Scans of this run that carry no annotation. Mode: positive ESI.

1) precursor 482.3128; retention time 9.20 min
- > 50 %: 482.313
- ≤ 15 %: 133.085	144.078	177.110	289.159	333.190	377.208	479.809

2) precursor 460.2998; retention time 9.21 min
- > 50 %: 460.300
- ≤ 15 %: 133.083	144.077	177.112	289.155	375.202	377.214

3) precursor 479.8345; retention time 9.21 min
- > 50 %: 133.087	144.077	166.082	177.113	333.187	377.211
- 15–50 %: 289.168	421.240

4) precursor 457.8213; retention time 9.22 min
- > 50 %: 133.085	177.110
- 15–50 %: 144.075	166.089	197.228	289.163	309.279	333.185	375.195	377.212	437.236

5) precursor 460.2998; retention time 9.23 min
- > 50 %: 460.299
- ≤ 15 %: 144.076	177.109	333.185	377.210	421.231	457.291

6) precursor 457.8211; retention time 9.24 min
- > 50 %: 133.085	166.084	177.112	333.184

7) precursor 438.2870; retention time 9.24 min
- > 50 %: 438.285
- 15–50 %: 435.777
- ≤ 15 %: 377.205

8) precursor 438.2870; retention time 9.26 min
- > 50 %: 438.289
- 15–50 %: 177.113	435.782
- ≤ 15 %: 133.084

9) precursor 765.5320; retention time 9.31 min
- > 50 %: 765.532
- ≤ 15 %: 133.088

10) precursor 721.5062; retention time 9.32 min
- > 50 %: 721.505

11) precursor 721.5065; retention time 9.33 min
- > 50 %: 721.508
- ≤ 15 %: 701.521

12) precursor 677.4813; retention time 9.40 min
- > 50 %: 677.481
- ≤ 15 %: 677.385	677.962

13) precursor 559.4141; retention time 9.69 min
- > 50 %: 559.416

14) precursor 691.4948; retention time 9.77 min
- > 50 %: 691.495
- ≤ 15 %: 133.086

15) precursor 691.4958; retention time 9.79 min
- > 50 %: 691.496

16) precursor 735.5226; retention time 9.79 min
- > 50 %: 735.523

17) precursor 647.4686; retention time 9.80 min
- > 50 %: 647.469

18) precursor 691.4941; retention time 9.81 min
- > 50 %: 691.494
- ≤ 15 %: 177.113

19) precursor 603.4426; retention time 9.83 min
- > 50 %: 603.442

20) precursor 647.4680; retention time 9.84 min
- > 50 %: 647.469

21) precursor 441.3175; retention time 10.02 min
- > 50 %: 441.315
- ≤ 15 %: 245.174

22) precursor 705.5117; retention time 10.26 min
- > 50 %: 705.511

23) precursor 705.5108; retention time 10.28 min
- > 50 %: 705.511

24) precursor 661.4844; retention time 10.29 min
- > 50 %: 661.486

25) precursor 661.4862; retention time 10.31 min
- > 50 %: 661.485
- ≤ 15 %: 661.341

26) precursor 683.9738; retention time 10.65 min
- > 50 %: 133.086
- 15–50 %: 144.078	166.087	177.111	199.090	289.165	333.178	375.187	377.211	471.335	680.445	681.435

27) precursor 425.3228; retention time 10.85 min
- > 50 %: 425.322
- ≤ 15 %: 107.087	109.101	121.102	123.117	135.120	145.101	189.162

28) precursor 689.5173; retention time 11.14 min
- > 50 %: 689.518
- ≤ 15 %: 687.500

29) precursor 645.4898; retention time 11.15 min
- > 50 %: 645.492
- ≤ 15 %: 643.479

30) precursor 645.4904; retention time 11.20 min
- > 50 %: 645.490
- ≤ 15 %: 643.472

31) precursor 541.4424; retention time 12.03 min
- > 50 %: 541.442
- ≤ 15 %: 539.427

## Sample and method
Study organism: Homo sapiens
Acquired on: maXis
Health: no asthma
Material: child mattress dust
Title: Mattress Dust
Keywords: asthma
